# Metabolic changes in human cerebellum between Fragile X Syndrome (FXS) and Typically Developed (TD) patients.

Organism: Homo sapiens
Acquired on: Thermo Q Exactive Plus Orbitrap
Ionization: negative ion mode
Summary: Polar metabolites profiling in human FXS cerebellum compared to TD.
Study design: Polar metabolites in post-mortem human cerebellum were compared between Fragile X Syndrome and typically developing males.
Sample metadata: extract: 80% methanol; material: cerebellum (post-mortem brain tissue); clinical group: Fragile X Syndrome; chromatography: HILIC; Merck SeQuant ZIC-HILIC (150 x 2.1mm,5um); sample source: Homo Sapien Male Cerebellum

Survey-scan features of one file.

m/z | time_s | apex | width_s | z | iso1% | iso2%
131.035 | 229 | 3.3e5 | 9 | - | - | -
94.979 | 229 | 3.2e5 | 6 | - | - | -
148.051 | 229 | 2.9e5 | 6 | - | - | -
92.024 | 229 | 2.9e5 | 4 | - | - | -
134.035 | 229 | 2.7e5 | 9 | - | - | -
157.051 | 229 | 2.5e5 | 9 | 1 | 11 | -
150.066 | 229 | 2.5e5 | 9 | - | - | -
171.067 | 229 | 2.5e5 | 12 | - | - | -
136.051 | 229 | 2.4e5 | 7 | - | - | -
120.056 | 229 | 2.4e5 | 10 | - | - | -
123.055 | 229 | 2.3e5 | 9 | - | - | -
82.028 | 229 | 2.3e5 | 4 | - | - | -
122.035 | 229 | 2.2e5 | 9 | - | - | -
163.062 | 229 | 2.2e5 | 9 | 1 | 8 | -
186.078 | 229 | 2.1e5 | 10 | - | - | -
80.964 | 232 | 2.6e5 | 13 | - | - | -
129.091 | 235 | 4.2e5 | 4 | - | - | -
111.019 | 235 | 2.3e5 | 9 | - | - | -
111.019 | 240 | 6.5e5 | 6 | 1 | 5 | -
129.091 | 241 | 4.0e5 | 10 | - | - | -
134.894 | 242 | 3.2e5 | 13 | - | - | -
80.964 | 242 | 2.5e5 | 9 | - | - | -
146.024 | 245 | 2.3e5 | 42 | - | - | -
134.894 | 247 | 3.0e5 | 7 | - | - | -
91.029 | 247 | 2.5e5 | 10 | - | - | -
89.023 | 247 | 2.3e5 | 50 | - | - | -
83.024 | 248 | 4.7e5 | 9 | - | - | -
129.091 | 251 | 4.2e5 | 13 | - | - | -
103.039 | 251 | 3.3e5 | 13 | - | - | -
94.979 | 251 | 3.1e5 | 9 | - | - | -
107.035 | 257 | 1.2e6 | 9 | 1 | 4 | -
145.051 | 257 | 7.6e5 | 10 | 1 | 8 | -
91.029 | 257 | 3.8e5 | 13 | - | - | -
131.035 | 257 | 3.4e5 | 10 | - | - | -
94.979 | 257 | 3.1e5 | 6 | - | - | -
148.051 | 257 | 3.0e5 | 10 | - | - | -
134.035 | 257 | 2.9e5 | 9 | - | - | -
120.055 | 257 | 2.7e5 | 9 | - | - | -
171.067 | 257 | 2.7e5 | 10 | - | - | -
163.062 | 257 | 2.6e5 | 12 | - | - | -
159.067 | 257 | 2.5e5 | 10 | - | - | -
121.051 | 257 | 2.4e5 | 10 | - | - | -
157.051 | 257 | 2.3e5 | 12 | - | - | -
186.078 | 257 | 2.3e5 | 10 | - | - | -
130.040 | 257 | 2.2e5 | 10 | - | - | -
122.035 | 257 | 2.2e5 | 12 | - | - | -
150.066 | 257 | 2.2e5 | 19 | - | - | -
105.045 | 257 | 2.2e5 | 7 | - | - | -
133.051 | 257 | 2.1e5 | 10 | - | - | -
106.040 | 260 | 3.2e6 | 19 | - | - | -
83.024 | 260 | 7.1e5 | 10 | - | - | -
109.039 | 260 | 6.8e5 | 19 | - | - | -
132.056 | 260 | 4.6e5 | 6 | - | - | -
136.051 | 260 | 2.5e5 | 12 | - | - | -
134.894 | 263 | 4.3e5 | 12 | - | - | -
129.091 | 264 | 4.2e5 | 6 | - | - | -
89.023 | 264 | 2.5e5 | 13 | - | - | -
93.033 | 266 | 1.1e6 | 19 | - | - | -
143.107 | 266 | 2.3e5 | 23 | - | - | -
218.103 | 270 | 9.6e5 | 19 | 1 | 11 | -
129.091 | 273 | 4.1e5 | 12 | - | - | -
134.894 | 273 | 3.9e5 | 12 | - | - | -
106.040 | 275 | 1.9e6 | 13 | - | - | -
107.035 | 275 | 5.9e5 | 4 | - | - | -
91.029 | 275 | 2.1e5 | 19 | - | - | -
94.979 | 276 | 3.6e5 | 13 | - | - | -
112.050 | 279 | 6.2e5 | 10 | - | - | -
129.091 | 279 | 4.1e5 | 6 | - | - | -
94.979 | 280 | 3.4e5 | 4 | - | - | -
111.019 | 283 | 3.0e5 | 6 | - | - | -
129.091 | 285 | 4.7e5 | 10 | - | - | -
134.894 | 285 | 4.6e5 | 16 | - | - | -
164.071 | 289 | 1.7e6 | 13 | 1 | 9 | -
93.033 | 289 | 1.1e6 | 13 | - | - | -
243.062 | 289 | 4.9e5 | 13 | 1 | 8 | -
360.998 | 289 | 2.1e5 | 14 | - | - | -
306.058 | 290 | 1.0e6 | 13 | 1 | 9 | 2
111.019 | 291 | 5.8e5 | 10 | 1 | 5 | -
114.933 | 291 | 2.2e5 | 31 | - | - | -
106.040 | 292 | 2.9e6 | 18 | - | - | -
107.035 | 292 | 1.0e6 | 6 | - | - | -
83.024 | 292 | 8.1e5 | 6 | - | - | -
145.051 | 292 | 6.9e5 | 4 | - | - | -
91.029 | 292 | 3.3e5 | 6 | - | - | -
148.051 | 292 | 2.9e5 | 6 | - | - | -
131.035 | 292 | 2.6e5 | 6 | - | - | -
92.024 | 292 | 2.5e5 | 6 | - | - | -
82.028 | 292 | 2.5e5 | 6 | - | - | -
136.051 | 292 | 2.3e5 | 6 | - | - | -
150.066 | 292 | 2.2e5 | 6 | - | - | -
124.050 | 292 | 2.2e5 | 6 | - | - | -
122.035 | 292 | 2.1e5 | 6 | - | - | -
135.030 | 299 | 7.7e5 | 4 | - | - | -
94.979 | 301 | 4.5e5 | 20 | - | - | -
89.023 | 302 | 1.4e6 | 6 | - | - | -
93.033 | 304 | 1.1e6 | 15 | - | - | -
107.035 | 305 | 1.4e6 | 6 | - | - | -
132.056 | 305 | 7.9e5 | 6 | 1 | 8 | -
145.051 | 305 | 7.9e5 | 6 | - | - | -
109.039 | 305 | 5.9e5 | 15 | 1 | 5 | -
131.035 | 305 | 4.9e5 | 6 | - | - | -
129.091 | 305 | 4.5e5 | 16 | - | - | -
157.051 | 305 | 3.8e5 | 6 | - | - | -
171.067 | 305 | 3.8e5 | 6 | - | - | -
148.051 | 305 | 3.3e5 | 6 | - | - | -
130.040 | 305 | 3.2e5 | 6 | - | - | -
157.012 | 305 | 3.2e5 | 16 | - | - | -
91.039 | 305 | 3.1e5 | 15 | - | - | -
163.062 | 305 | 2.9e5 | 6 | - | - | -
91.029 | 305 | 2.9e5 | 13 | - | - | -
134.035 | 305 | 2.8e5 | 6 | - | - | -
120.056 | 305 | 2.8e5 | 6 | - | - | -
133.051 | 305 | 2.8e5 | 6 | - | - | -
186.078 | 305 | 2.7e5 | 6 | - | - | -
83.024 | 305 | 2.7e5 | 10 | - | - | -
118.040 | 305 | 2.7e5 | 6 | - | - | -
159.067 | 305 | 2.7e5 | 6 | - | - | -
105.045 | 305 | 2.6e5 | 6 | - | - | -
147.067 | 305 | 2.4e5 | 6 | - | - | -
136.051 | 305 | 2.2e5 | 13 | - | - | -
92.024 | 305 | 2.2e5 | 16 | - | - | -
107.043 | 305 | 2.2e5 | 6 | - | - | -
175.062 | 305 | 2.2e5 | 6 | - | - | -
121.051 | 305 | 2.1e5 | 13 | - | - | -
135.030 | 307 | 3.2e6 | 13 | 1 | 6 | 4
234.956 | 307 | 7.1e5 | 12 | - | - | -
94.979 | 307 | 4.2e5 | 6 | - | - | -
89.023 | 310 | 2.5e7 | 6 | - | - | -
134.894 | 313 | 5.4e5 | 20 | - | - | -
80.964 | 313 | 2.5e5 | 6 | - | - | -
89.023 | 314 | 3.0e7 | 9 | 1 | 3 | 1
107.035 | 314 | 5.5e5 | 6 | - | - | -
93.033 | 315 | 1.1e6 | 37 | - | - | -
116.927 | 318 | 3.9e6 | 152 | - | - | -
106.040 | 318 | 7.7e5 | 6 | - | - | -
90.027 | 318 | 6.9e5 | 6 | - | - | -
121.028 | 318 | 2.1e5 | 32 | - | - | -
130.086 | 320 | 2.8e6 | 12 | 1 | 7 | -
129.091 | 320 | 4.7e5 | 9 | - | - | -
115.075 | 320 | 4.0e5 | 47 | - | - | -
89.023 | 321 | 1.5e7 | 6 | - | - | -
94.979 | 321 | 5.2e5 | 20 | - | - | -
146.965 | 326 | 8.3e5 | 41 | - | - | -
161.913 | 326 | 4.5e5 | 19 | - | - | -
129.091 | 329 | 4.8e5 | 20 | - | - | -
80.964 | 334 | 2.6e5 | 19 | - | - | -
217.083 | 334 | 2.3e5 | 16 | 1 | 8 | -
94.979 | 336 | 5.4e5 | 9 | - | - | -
107.035 | 336 | 3.7e5 | 6 | - | - | -
134.894 | 337 | 4.7e5 | 16 | - | - | -
267.074 | 339 | 6.1e5 | 15 | - | - | -
128.034 | 342 | 3.3e6 | 15 | - | - | -
227.960 | 342 | 5.5e5 | 13 | - | - | -
115.075 | 348 | 4.0e5 | 19 | - | - | -
94.979 | 349 | 5.4e5 | 13 | - | - | -
134.894 | 349 | 4.8e5 | 10 | - | - | -
148.043 | 349 | 4.8e5 | 12 | - | - | -
106.040 | 351 | 1.4e6 | 23 | 1 | 7 | -
107.035 | 351 | 5.5e5 | 7 | - | - | -
132.056 | 351 | 3.8e5 | 23 | 1 | 5 | -
145.051 | 351 | 3.3e5 | 10 | - | - | -
203.082 | 352 | 4.6e5 | 13 | 1 | 11 | -
93.033 | 355 | 1.1e6 | 45 | - | - | -
115.075 | 358 | 4.2e5 | 18 | - | - | -
106.040 | 359 | 9.6e5 | 6 | - | - | -
94.979 | 359 | 5.6e5 | 10 | - | - | -
129.091 | 359 | 4.6e5 | 22 | - | - | -
90.932 | 359 | 2.4e5 | 7 | - | - | -
80.964 | 362 | 2.6e5 | 21 | - | - | -
91.021 | 362 | 2.1e5 | 34 | - | - | -
134.894 | 364 | 4.2e5 | 16 | - | - | -
146.045 | 364 | 3.1e5 | 12 | - | - | -
124.990 | 365 | 6.9e5 | 12 | - | - | -
107.035 | 368 | 5.2e5 | 6 | - | - | -
106.040 | 370 | 1.3e6 | 12 | 1 | 6 | -
94.979 | 370 | 5.3e5 | 15 | - | - | -
109.039 | 370 | 3.9e5 | 16 | 1 | 6 | -
145.051 | 370 | 3.2e5 | 7 | - | - | -
90.932 | 370 | 2.6e5 | 9 | - | - | -
134.894 | 374 | 4.5e5 | 9 | - | - | -
106.040 | 375 | 6.2e5 | 4 | - | - | -
129.091 | 375 | 5.0e5 | 7 | - | - | -
115.075 | 377 | 4.4e5 | 20 | - | - | -
89.023 | 378 | 7.0e5 | 9 | - | - | -
134.894 | 381 | 4.2e5 | 12 | - | - | -
90.932 | 381 | 2.8e5 | 6 | - | - | -
117.927 | 383 | 5.3e5 | 165 | - | - | -
89.023 | 384 | 6.0e5 | 15 | - | - | -
151.025 | 386 | 2.6e6 | 13 | 1 | 6 | -
114.933 | 386 | 2.5e5 | 91 | - | - | -
150.017 | 386 | 2.3e5 | 15 | - | - | -
250.951 | 387 | 5.8e5 | 11 | - | - | -
80.964 | 387 | 2.5e5 | 10 | - | - | -
116.070 | 390 | 9.7e5 | 12 | - | - | -
94.979 | 390 | 5.6e5 | 10 | - | - | -
134.894 | 392 | 4.1e5 | 9 | - | - | -
129.091 | 393 | 5.2e5 | 22 | - | - | -
121.028 | 394 | 2.2e5 | 16 | - | - | -
89.023 | 399 | 7.0e5 | 16 | - | - | -
106.040 | 399 | 6.8e5 | 15 | - | - | -
115.075 | 399 | 4.8e5 | 13 | - | - | -
80.964 | 399 | 2.4e5 | 7 | - | - | -
93.033 | 400 | 1.1e6 | 25 | - | - | -
178.902 | 400 | 6.8e5 | 110 | - | - | -
90.932 | 400 | 2.9e5 | 9 | - | - | -
134.894 | 402 | 4.6e5 | 16 | - | - | -
114.933 | 405 | 2.3e5 | 13 | - | - | -
114.055 | 406 | 5.4e5 | 10 | 1 | 5 | -
91.021 | 409 | 2.2e5 | 22 | - | - | -
180.066 | 411 | 1.0e6 | 12 | 1 | 9 | -
194.905 | 412 | 7.4e5 | 151 | - | - | -
106.040 | 412 | 5.6e5 | 6 | - | - | -
151.060 | 412 | 4.2e5 | 12 | 1 | 6 | -
80.964 | 412 | 2.5e5 | 4 | - | - | -
117.927 | 413 | 5.4e5 | 47 | - | - | -
94.979 | 415 | 5.7e5 | 26 | - | - | -
89.023 | 418 | 8.1e5 | 4 | - | - | -
166.053 | 419 | 1.3e6 | 34 | - | - | -
134.894 | 419 | 9.7e5 | 10 | - | - | -
146.965 | 419 | 7.2e5 | 38 | - | - | -
114.933 | 419 | 2.5e5 | 15 | - | - | -
90.932 | 421 | 3.0e5 | 4 | - | - | -
80.964 | 422 | 2.5e5 | 6 | - | - | -
134.894 | 424 | 4.0e5 | 7 | - | - | -
89.023 | 427 | 5.7e5 | 13 | - | - | -
166.053 | 428 | 1.1e6 | 38 | - | - | -
91.021 | 428 | 2.3e5 | 51 | - | - | -
93.033 | 430 | 1.1e6 | 32 | - | - | -
106.040 | 430 | 5.8e5 | 9 | - | - | -
135.029 | 431 | 1.4e6 | 12 | 1 | 5 | -
94.979 | 434 | 5.5e5 | 7 | - | - | -
165.004 | 435 | 4.9e5 | 13 | 1 | 5 | -
266.946 | 435 | 2.8e5 | 10 | - | - | -
167.020 | 437 | 9.6e5 | 10 | 1 | 6 | -
106.040 | 440 | 7.5e5 | 7 | - | - | -
90.932 | 441 | 3.6e5 | 20 | - | - | -
114.933 | 441 | 2.4e5 | 19 | - | - | -
146.024 | 443 | 2.5e5 | 191 | - | - | -
129.091 | 444 | 5.3e5 | 7 | - | - | -
106.040 | 447 | 3.7e5 | 6 | - | - | -
137.891 | 447 | 2.4e5 | 6 | - | - | -
129.091 | 450 | 5.3e5 | 19 | - | - | -
115.075 | 452 | 4.8e5 | 48 | - | - | -
98.966 | 452 | 2.2e5 | 12 | - | - | -
134.894 | 453 | 1.0e7 | 12 | - | - | -
136.891 | 453 | 3.5e6 | 12 | - | - | -
135.894 | 453 | 1.1e6 | 12 | - | - | -
181.071 | 453 | 1.1e6 | 13 | 1 | 7 | -
96.968 | 453 | 5.8e5 | 10 | - | - | -
132.899 | 453 | 4.8e5 | 12 | - | - | -
217.048 | 453 | 4.4e5 | 10 | 1 | 6 | 39
137.891 | 453 | 3.9e5 | 7 | 1 | 5 | -
153.868 | 453 | 3.0e5 | 9 | - | - | -
106.040 | 454 | 1.0e6 | 6 | 1 | 7 | -
107.035 | 454 | 3.4e5 | 10 | - | - | -
132.056 | 454 | 2.2e5 | 6 | - | - | -
93.033 | 459 | 1.0e6 | 12 | - | - | -
106.040 | 460 | 7.1e5 | 9 | 1 | 5 | -
90.932 | 460 | 3.6e5 | 6 | - | - | -
107.035 | 460 | 2.4e5 | 6 | - | - | -
114.933 | 462 | 2.4e5 | 7 | - | - | -
89.023 | 463 | 4.9e5 | 4 | - | - | -
93.033 | 465 | 1.0e6 | 6 | - | - | -
90.932 | 465 | 3.6e5 | 6 | - | - | -
80.964 | 468 | 2.4e5 | 61 | - | - | -
89.023 | 469 | 5.6e5 | 9 | - | - | -
115.075 | 469 | 4.8e5 | 17 | - | - | -
121.028 | 469 | 2.5e5 | 79 | - | - | -
308.099 | 469 | 2.5e5 | 12 | 1 | 12 | -
114.933 | 469 | 2.2e5 | 6 | - | - | -
146.024 | 471 | 2.5e5 | 19 | - | - | -
129.091 | 472 | 5.3e5 | 17 | - | - | -
118.050 | 472 | 5.3e5 | 7 | 1 | 6 | -
88.039 | 473 | 6.6e5 | 4 | - | - | -
165.018 | 476 | 2.1e5 | 160 | - | - | -
89.023 | 479 | 4.9e5 | 4 | - | - | -
195.050 | 479 | 4.1e5 | 17 | 1 | 7 | -
165.040 | 481 | 2.1e6 | 11 | 1 | 5 | -
215.039 | 481 | 3.3e5 | 14 | 1 | 5 | -
283.114 | 481 | 1.0e6 | 10 | 1 | 9 | -
88.039 | 482 | 5.3e6 | 9 | - | - | -
130.061 | 482 | 3.8e6 | 10 | 1 | 4 | -
229.987 | 482 | 5.9e5 | 11 | - | - | -
318.096 | 482 | 4.8e5 | 11 | 1 | 9 | 2
171.006 | 482 | 3.9e5 | 13 | - | - | -
387.165 | 482 | 2.6e5 | 9 | 1 | 14 | -
152.043 | 482 | 2.6e5 | 19 | - | - | -
121.028 | 482 | 2.5e5 | 6 | - | - | -
133.991 | 482 | 2.2e5 | 39 | - | - | -
89.023 | 484 | 5.9e5 | 6 | - | - | -
93.033 | 488 | 1.0e6 | 17 | - | - | -
134.894 | 488 | 2.4e5 | 6 | - | - | -
91.021 | 488 | 2.1e5 | 19 | - | - | -
89.023 | 489 | 5.1e5 | 4 | - | - | -
129.091 | 491 | 5.4e5 | 9 | - | - | -
90.932 | 491 | 3.0e5 | 16 | - | - | -
166.053 | 492 | 6.1e5 | 13 | - | - | -
167.043 | 492 | 3.0e5 | 17 | - | - | -
145.061 | 494 | 4.6e6 | 16 | 1 | 6 | 1
89.023 | 494 | 6.0e5 | 19 | - | - | -
127.050 | 494 | 2.5e5 | 16 | - | - | -
84.008 | 494 | 2.2e5 | 96 | - | - | -
292.059 | 494 | 2.1e5 | 13 | - | - | -
208.985 | 495 | 2.1e5 | 19 | - | - | -
124.006 | 498 | 5.5e6 | 13 | 1 | 2 | 5
271.004 | 498 | 3.8e5 | 10 | 1 | 4 | 8
274.950 | 498 | 9.3e5 | 10 | 1 | 11 | 3
175.024 | 499 | 5.7e6 | 10 | 1 | 7 | 2
254.015 | 499 | 5.1e5 | 13 | 1 | 6 | 2
223.932 | 499 | 2.2e5 | 13 | - | - | -
106.040 | 501 | 6.0e5 | 10 | - | - | -
107.035 | 501 | 2.0e5 | 6 | - | - | -
131.045 | 505 | 2.4e5 | 10 | - | - | -
94.979 | 507 | 7.1e5 | 70 | - | - | -
129.091 | 510 | 5.3e5 | 9 | - | - | -
90.932 | 510 | 3.6e5 | 6 | - | - | -
114.933 | 510 | 2.2e5 | 6 | - | - | -
166.053 | 513 | 6.0e5 | 19 | - | - | -
161.045 | 513 | 2.2e5 | 15 | - | - | -
188.056 | 514 | 1.7e6 | 15 | 1 | 8 | 1
90.932 | 514 | 3.9e5 | 4 | - | - | -
121.028 | 514 | 2.4e5 | 13 | 1 | 10 | -
146.965 | 515 | 3.1e5 | 16 | - | - | -
117.927 | 517 | 5.6e5 | 84 | - | - | -
89.023 | 517 | 4.9e5 | 7 | - | - | -
114.933 | 517 | 2.4e5 | 10 | - | - | -
194.905 | 520 | 1.2e6 | 25 | - | - | -
104.034 | 520 | 3.7e5 | 6 | - | - | -
134.894 | 520 | 3.6e5 | 6 | - | - | -
240.871 | 520 | 2.3e5 | 31 | - | - | -
102.055 | 521 | 6.3e5 | 7 | - | - | -
143.107 | 521 | 3.0e5 | 251 | - | - | -
100.932 | 521 | 2.1e5 | 6 | - | - | -
134.894 | 523 | 3.2e5 | 15 | - | - | -
168.027 | 524 | 4.8e5 | 16 | 1 | 5 | -
306.077 | 524 | 2.4e5 | 11 | 1 | 10 | 6
245.971 | 525 | 1.9e6 | 8 | - | - | -
183.970 | 526 | 1.6e6 | 10 | 1 | 3 | 3
201.981 | 526 | 6.8e5 | 12 | - | - | -
88.039 | 526 | 2.6e5 | 6 | - | - | -
80.964 | 526 | 2.4e5 | 26 | - | - | -
315.081 | 526 | 4.6e5 | 10 | 1 | 13 | 2
146.045 | 527 | 1.6e7 | 13 | 1 | 6 | 1
214.048 | 527 | 2.0e6 | 12 | 1 | 5 | 2
128.034 | 527 | 1.1e6 | 13 | 1 | 5 | -
102.055 | 527 | 9.8e5 | 10 | 1 | 5 | -
106.040 | 527 | 4.2e5 | 6 | - | - | -
313.974 | 527 | 4.2e5 | 10 | 1 | 12 | -
349.019 | 527 | 2.9e5 | 9 | - | - | -
174.031 | 527 | 2.1e5 | 9 | - | - | -
132.029 | 529 | 2.4e5 | 4 | - | - | -
271.972 | 530 | 2.3e5 | 13 | - | - | -
343.076 | 530 | 2.8e5 | 9 | 1 | 12 | 4
174.040 | 532 | 5.4e7 | 13 | 1 | 7 | 1
273.966 | 532 | 4.0e6 | 13 | 1 | 10 | 2
130.050 | 532 | 1.9e6 | 12 | 1 | 6 | -
114.018 | 532 | 4.0e5 | 13 | 1 | 6 | -
156.029 | 532 | 2.7e5 | 13 | - | - | -
175.037 | 532 | 2.1e5 | 13 | - | - | -
88.039 | 533 | 5.5e5 | 13 | - | - | -
371.071 | 533 | 2.2e5 | 9 | 1 | 14 | 6
115.075 | 534 | 5.1e5 | 79 | - | - | -
94.979 | 536 | 6.0e5 | 34 | - | - | -
166.054 | 536 | 4.5e5 | 7 | - | - | -
129.091 | 537 | 6.0e5 | 22 | - | - | -
106.040 | 537 | 5.7e5 | 6 | - | - | -
91.021 | 537 | 2.3e5 | 47 | - | - | -
132.029 | 539 | 3.4e6 | 12 | 1 | 5 | 1
205.960 | 539 | 9.5e5 | 13 | 1 | 5 | 40
89.023 | 539 | 5.3e5 | 9 | - | - | -
239.115 | 540 | 8.2e5 | 10 | 1 | 10 | -
231.955 | 540 | 2.5e5 | 9 | - | - | -
154.011 | 540 | 2.1e5 | 12 | - | - | -
114.933 | 542 | 2.4e5 | 22 | - | - | -
273.038 | 546 | 2.7e5 | 10 | - | - | -
114.933 | 548 | 2.3e5 | 6 | - | - | -
129.091 | 549 | 5.3e5 | 6 | - | - | -
117.018 | 549 | 3.4e5 | 6 | - | - | -
166.053 | 551 | 5.5e5 | 15 | - | - | -
89.023 | 551 | 4.5e5 | 6 | - | - | -
90.932 | 552 | 4.5e5 | 12 | - | - | -
80.964 | 553 | 2.6e5 | 34 | - | - | -
114.933 | 553 | 2.5e5 | 22 | - | - | -
117.018 | 555 | 9.4e5 | 10 | 1 | 4 | -
147.029 | 556 | 2.6e5 | 13 | - | - | -
107.035 | 558 | 2.3e5 | 4 | - | - | -
143.107 | 561 | 3.2e5 | 83 | - | - | -
115.075 | 562 | 5.0e5 | 15 | - | - | -
94.979 | 564 | 5.1e5 | 9 | - | - | -
121.028 | 564 | 2.5e5 | 16 | - | - | -
129.091 | 565 | 5.8e5 | 12 | - | - | -
146.024 | 565 | 2.6e5 | 28 | - | - | -
90.932 | 571 | 3.9e5 | 6 | - | - | -
134.894 | 571 | 3.1e5 | 83 | - | - | -
194.905 | 574 | 1.0e6 | 126 | - | - | -
140.011 | 574 | 6.0e5 | 13 | 1 | 3 | -
114.933 | 574 | 2.4e5 | 6 | - | - | -
129.091 | 575 | 5.1e5 | 18 | - | - | -
166.053 | 577 | 5.1e5 | 6 | - | - | -
94.979 | 580 | 5.3e5 | 13 | - | - | -
